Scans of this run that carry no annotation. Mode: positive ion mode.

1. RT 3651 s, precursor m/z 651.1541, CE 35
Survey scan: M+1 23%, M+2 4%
strong (>30%): 271.0680 519.2126
medium (5-30%): 565.2029 618.2375
weak (<5%): 433.2084 475.1101 619.3377 632.2529 633.2950

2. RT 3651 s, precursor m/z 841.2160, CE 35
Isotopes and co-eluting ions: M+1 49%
strong (>30%): 271.1393 519.2148
medium (5-30%): 433.3087 593.3808 755.2350 823.4386
weak (<5%): 313.1829 349.2825 432.6933 475.1274 575.3380

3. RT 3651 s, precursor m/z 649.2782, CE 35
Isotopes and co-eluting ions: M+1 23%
strong (>30%): 617.3338
medium (5-30%): 525.2856 599.3740 616.4623 631.3226
weak (<5%): 301.1975 451.3726 493.3000 605.3790 630.4780

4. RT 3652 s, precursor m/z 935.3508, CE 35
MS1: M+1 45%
strong (>30%): 271.2235 519.1351
medium (5-30%): 433.1656 669.3392 916.6218 917.3170
weak (<5%): 687.4038 899.3386

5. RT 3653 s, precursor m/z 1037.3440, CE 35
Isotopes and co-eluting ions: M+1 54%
strong (>30%): 881.2777
medium (5-30%): 519.2410 597.3188 633.2073 845.3291 863.2947
weak (<5%): 313.1456 433.0163 579.1442 615.3188 899.0967

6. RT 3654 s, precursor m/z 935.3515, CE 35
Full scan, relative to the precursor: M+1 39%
strong (>30%): 271.1308 519.2139
medium (5-30%): 433.1929 669.3792 687.4897 917.3521
weak (<5%): 561.3114 651.4559 899.3715

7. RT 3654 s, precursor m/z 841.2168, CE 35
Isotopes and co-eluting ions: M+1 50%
strong (>30%): 271.0793 519.1636
medium (5-30%): 433.2035 593.2372
weak (<5%): 313.1356 475.1707 501.3437 575.1627 755.1964 823.2889

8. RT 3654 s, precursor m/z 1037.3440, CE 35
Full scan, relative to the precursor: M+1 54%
strong (>30%): 519.2131 881.2506
medium (5-30%): 633.2180 845.2113 863.2156 882.1537 899.3859
weak (<5%): 561.0760 597.1473 615.1533 827.3387 864.2747

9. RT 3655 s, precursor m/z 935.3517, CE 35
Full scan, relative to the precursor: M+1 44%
strong (>30%): 271.1330 519.1160
medium (5-30%): 433.1569 669.3430 687.4919 917.3309
weak (<5%): 313.1136 475.1721 501.1313 651.4030

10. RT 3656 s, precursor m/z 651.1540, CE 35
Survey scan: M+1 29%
strong (>30%): 271.0816 519.2706
medium (5-30%): 433.1940 565.1426 618.2997
weak (<5%): 403.2717 475.1481 619.3627 632.2180 633.3198

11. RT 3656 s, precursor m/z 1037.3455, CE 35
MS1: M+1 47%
strong (>30%): 881.2748
medium (5-30%): 519.2405 597.2543 863.2377
weak (<5%): 561.3366 615.0552 633.3272 827.2856 845.2881 899.3937 1018.5770 1019.3690

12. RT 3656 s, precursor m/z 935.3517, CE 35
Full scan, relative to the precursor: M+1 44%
strong (>30%): 271.0840 519.1737
medium (5-30%): 433.1309 520.2315 669.3538 687.3472 917.3112
weak (<5%): 272.1520 475.1920 651.3371 899.5723 918.2895

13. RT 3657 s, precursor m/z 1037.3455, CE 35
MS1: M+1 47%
strong (>30%): 519.2078 881.1746
medium (5-30%): 845.1818 863.1935 882.2781
weak (<5%): 597.1704 615.1967 633.2125 827.2273 898.8707 899.4829

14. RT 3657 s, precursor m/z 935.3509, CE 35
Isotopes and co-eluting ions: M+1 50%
strong (>30%): 271.0827 519.1936
medium (5-30%): 433.1805 669.5037 687.3409 917.4647
weak (<5%): 313.1822 651.3648

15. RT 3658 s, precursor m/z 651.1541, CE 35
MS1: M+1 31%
strong (>30%): 271.0978 519.2018
medium (5-30%): 433.1165 565.1961 618.2496 619.2947
weak (<5%): 403.2502 475.1970 607.3259 632.3466 633.3669

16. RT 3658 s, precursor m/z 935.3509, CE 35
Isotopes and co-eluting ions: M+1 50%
strong (>30%): 271.0602 519.1534
medium (5-30%): 433.0869 917.3414
weak (<5%): 313.2213 475.1483 520.0535 669.3392 687.3926 918.3251

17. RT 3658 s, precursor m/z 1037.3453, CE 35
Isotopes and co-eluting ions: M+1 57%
strong (>30%): 881.1680
medium (5-30%): 519.2584 845.2441 863.2697
weak (<5%): 313.1207 561.2582 597.3109 615.2141 633.3507 899.1830 1019.3032

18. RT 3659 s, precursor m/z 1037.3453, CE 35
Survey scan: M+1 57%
strong (>30%): 519.1671 881.2267
medium (5-30%): 845.1862 863.2905 882.3115
weak (<5%): 520.2911 561.3247 597.3036 615.2433 633.1587 899.3572

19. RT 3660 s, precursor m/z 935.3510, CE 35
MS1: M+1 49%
strong (>30%): 271.0772 519.2136
medium (5-30%): 433.0953 669.4690 687.3966 917.3102
weak (<5%): 313.1852 651.4396

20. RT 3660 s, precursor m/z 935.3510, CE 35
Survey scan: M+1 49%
strong (>30%): 271.0916 519.1684
medium (5-30%): 433.2303 687.3719 917.3488
weak (<5%): 520.2765 669.3594

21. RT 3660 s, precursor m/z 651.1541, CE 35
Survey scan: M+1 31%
strong (>30%): 271.0808 519.1525
medium (5-30%): 433.1619 565.2037 618.2617 619.3674
weak (<5%): 403.2367 475.2802 632.3863 633.3517

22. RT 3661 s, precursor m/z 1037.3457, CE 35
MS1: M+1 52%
strong (>30%): 519.1207 881.2410
medium (5-30%): 597.1598 633.2379 845.2535 863.2950
weak (<5%): 313.1288 579.1750 614.9769 760.3821 899.0852 1019.1918

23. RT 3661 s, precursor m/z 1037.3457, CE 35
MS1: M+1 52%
strong (>30%): 519.1615 881.2460
medium (5-30%): 633.2828 845.1409 863.2651 882.1947
weak (<5%): 597.3163 615.1447 827.2999 899.3615

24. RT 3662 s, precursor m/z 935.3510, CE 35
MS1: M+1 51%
strong (>30%): 271.0576 519.1284
medium (5-30%): 433.0375 669.4248 687.4253 917.3737
weak (<5%): 651.4312 899.4396

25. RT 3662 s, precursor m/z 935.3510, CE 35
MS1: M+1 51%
strong (>30%): 271.0708 519.1662
medium (5-30%): 433.1735 669.3211 917.2999
weak (<5%): 520.1993 687.4192 918.3502

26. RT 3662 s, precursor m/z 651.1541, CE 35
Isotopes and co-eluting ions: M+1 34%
strong (>30%): 271.1064 519.1564
medium (5-30%): 618.2365
weak (<5%): 433.1599 475.2546 565.0512 619.3172 633.3068

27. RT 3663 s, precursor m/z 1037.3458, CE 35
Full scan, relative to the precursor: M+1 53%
strong (>30%): 519.3187 881.2142
medium (5-30%): 597.3018 845.2959 863.4255 899.2556
weak (<5%): 543.2435 561.1674 615.3204 633.1812 728.1207 809.2882 903.5173 1018.6665

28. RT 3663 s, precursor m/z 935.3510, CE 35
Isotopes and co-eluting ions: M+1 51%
strong (>30%): 271.0836 519.1729 520.1541 918.3146
medium (5-30%): 272.0916 433.1453 434.1098 688.3812
weak (<5%): 313.2099 521.2700 669.8901 670.5186 900.3195 919.4973

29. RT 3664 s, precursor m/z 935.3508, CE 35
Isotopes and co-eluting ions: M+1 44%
strong (>30%): 271.1099 519.1829
medium (5-30%): 433.1752 669.4375 687.4034 917.2933
weak (<5%): 313.1242 629.3103 651.3508

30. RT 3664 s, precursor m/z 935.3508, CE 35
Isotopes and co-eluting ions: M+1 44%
strong (>30%): 271.0771 519.1796
medium (5-30%): 433.1940 687.3326 917.3717
weak (<5%): 313.0469 475.2123 520.2599 669.3979 899.3918 918.3148

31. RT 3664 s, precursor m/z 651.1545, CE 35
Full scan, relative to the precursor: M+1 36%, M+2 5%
strong (>30%): 271.0992 519.1906
medium (5-30%): 433.2709 618.3074
weak (<5%): 475.2357 565.2415 619.3105 633.3893

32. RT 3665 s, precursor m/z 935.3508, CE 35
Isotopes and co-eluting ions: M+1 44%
strong (>30%): 271.0844 519.1610 520.1573 918.3829
medium (5-30%): 272.0379 433.1661 434.1161 521.2759 670.4256 688.4399
weak (<5%): 273.0038 313.1817 475.2682 669.4731 900.3649 919.4496

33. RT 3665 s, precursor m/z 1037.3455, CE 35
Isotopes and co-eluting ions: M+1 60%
strong (>30%): 519.1954 881.3978
medium (5-30%): 433.2936 597.4576 615.1030 845.3860 863.1664 880.7957
weak (<5%): 313.2963 591.0681 719.1815 795.4221 836.5062 899.3201 1018.5737

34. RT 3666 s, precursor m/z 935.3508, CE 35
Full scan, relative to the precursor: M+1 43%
strong (>30%): 271.0760 519.1470
medium (5-30%): 433.1427 669.3873 687.2938 917.3409
weak (<5%): 313.1285 475.1414

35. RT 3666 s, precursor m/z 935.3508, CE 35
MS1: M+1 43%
strong (>30%): 271.0930 519.1909
medium (5-30%): 433.1166 669.3517 917.3279
weak (<5%): 520.1057 687.3749

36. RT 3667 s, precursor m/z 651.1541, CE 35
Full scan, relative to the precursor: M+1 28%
strong (>30%): 271.0814 519.1578
medium (5-30%): 565.2142 618.1843 619.3608
weak (<5%): 403.2657 433.1490 475.1076 633.3237

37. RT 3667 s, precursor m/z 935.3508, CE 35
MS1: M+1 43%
strong (>30%): 271.0912 519.1617 520.1749 918.3604
medium (5-30%): 272.0391 433.1502 434.2007 521.2697 670.3509 688.3713
weak (<5%): 313.2071 476.2461 502.0529 652.2626 669.3627 687.3652 689.4291 900.3402 919.5093

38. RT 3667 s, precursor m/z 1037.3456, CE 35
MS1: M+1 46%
strong (>30%): 881.2168
medium (5-30%): 519.1958 632.8521 633.5374 845.2615 863.3169 1018.6465
weak (<5%): 312.9460 363.1705 379.4097 433.4659 463.1205 475.5220 501.4068 511.3327 579.4404 597.2311 657.0103 686.1304 708.3019 789.4026 791.1257 793.1863 795.4681 827.1515 830.8230 927.5811 950.4211 951.3490 975.3225 992.9010 1001.1445 1005.7838 1014.5150

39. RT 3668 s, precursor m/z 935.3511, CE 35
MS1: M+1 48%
strong (>30%): 271.0471 519.1568
medium (5-30%): 433.0322 669.2979 687.3604 917.4788
weak (<5%): 313.2310 651.4514 916.7883

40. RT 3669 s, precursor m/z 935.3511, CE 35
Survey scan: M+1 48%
strong (>30%): 271.1011 519.1574
medium (5-30%): 433.2103 669.4037 687.3964 917.3468
weak (<5%): 313.2029 475.2325 520.2928

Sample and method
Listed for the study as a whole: Petroselinum crispum, blank sample
Instrument: LTQ-FT (Thermo Fisher Scientific)
Run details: organism: Petroselinum crispum; treatment: cultivation shelf grown, 15N labeled; cultivar: Paramount; tissue: shoot
Study: LC-MS analysis of parsley
Accession: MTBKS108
